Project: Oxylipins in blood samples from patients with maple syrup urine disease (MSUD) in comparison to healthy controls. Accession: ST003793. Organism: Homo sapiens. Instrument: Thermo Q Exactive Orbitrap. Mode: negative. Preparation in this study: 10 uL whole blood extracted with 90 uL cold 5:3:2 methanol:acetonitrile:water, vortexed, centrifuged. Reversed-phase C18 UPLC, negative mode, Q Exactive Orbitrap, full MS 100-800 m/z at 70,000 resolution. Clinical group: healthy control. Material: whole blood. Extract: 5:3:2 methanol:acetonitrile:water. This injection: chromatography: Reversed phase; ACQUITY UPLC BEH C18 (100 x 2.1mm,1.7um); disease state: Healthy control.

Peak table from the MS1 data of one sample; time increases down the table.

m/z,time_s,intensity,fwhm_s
384.731,40,2.2e5,5
209.030,40,2.0e5,9
422.970,40,1.8e5,3
176.889,40,4.2e5,6
325.125,40,4.1e5,6
402.681,40,3.5e5,4
189.004,40,3.2e5,6
266.817,40,3.2e5,5
400.705,40,3.0e5,4
203.995,40,3.0e5,4
440.672,40,2.9e5,2
528.627,40,2.8e5,3
378.766,40,2.8e5,5
342.726,40,4.6e5,4
442.669,40,4.6e5,4
400.684,40,4.5e5,4
444.666,40,3.8e5,4
382.714,40,3.7e5,4
370.734,40,3.7e5,4
534.573,40,3.3e5,4
468.672,40,3.3e5,5
326.772,40,2.9e5,5
162.912,40,2.8e5,6
526.631,40,2.7e5,3
225.986,40,2.4e5,4
270.791,40,2.3e5,4
278.830,40,2.2e5,3
446.664,40,2.1e5,2
398.708,40,2.0e5,4
340.749,40,2.0e5,3
276.953,40,1.9e5,3
315.893,40,1.8e5,3
220.871,41,3.4e5,6
298.115,41,3.2e5,4
456.647,41,2.8e5,1
344.722,41,2.7e5,4
206.001,41,2.3e5,4
227.944,41,2.3e5,3
576.558,41,2.2e5,3
536.570,41,2.2e5,2
220.991,41,2.1e5,6
394.698,41,1.9e5,2
362.749,41,4.7e5,5
460.640,41,4.7e5,4
189.988,41,4.6e5,6
304.791,41,4.5e5,7
368.737,41,4.3e5,5
516.602,41,3.9e5,3
254.817,41,3.7e5,6
376.726,41,3.5e5,5
218.874,41,3.2e5,6
324.775,41,3.0e5,6
475.924,41,2.9e5,4
476.614,41,2.8e5,3
532.576,41,2.8e5,3
219.978,41,2.8e5,5
283.104,41,2.7e5,4
320.765,41,2.6e5,6
212.886,41,2.6e5,6
330.746,41,2.4e5,3
502.625,41,2.4e5,3
342.747,41,2.4e5,4
380.673,41,2.4e5,3
183.035,41,2.4e5,6
666.464,41,2.4e5,2
462.637,41,2.4e5,3
426.696,41,2.1e5,2
199.937,41,2.0e5,4
388.705,41,2.0e5,2
482.559,41,2.0e5,2
234.868,41,1.9e5,4
352.883,41,1.6e5,2
446.617,41,4.7e5,3
205.017,41,4.7e5,7
362.702,41,4.6e5,3
638.464,41,4.6e5,3
654.439,41,4.2e5,3
518.599,41,3.9e5,4
454.606,41,3.8e5,3
542.515,41,3.7e5,3
538.521,41,3.5e5,3
408.627,41,3.4e5,3
262.759,41,3.4e5,4
132.885,41,3.2e5,4
230.810,41,3.1e5,4
306.741,41,3.0e5,4
340.729,41,2.9e5,4
734.362,41,2.8e5,2
520.596,41,2.6e5,3
168.027,41,2.6e5,5
608.508,41,2.5e5,3
500.629,41,2.5e5,3
520.550,41,2.5e5,3
452.656,41,2.5e5,5
366.739,41,2.3e5,3
470.580,41,2.2e5,3
552.550,41,2.1e5,2
590.534,41,1.9e5,2
688.384,41,1.8e5,2
272.992,42,4.7e5,3
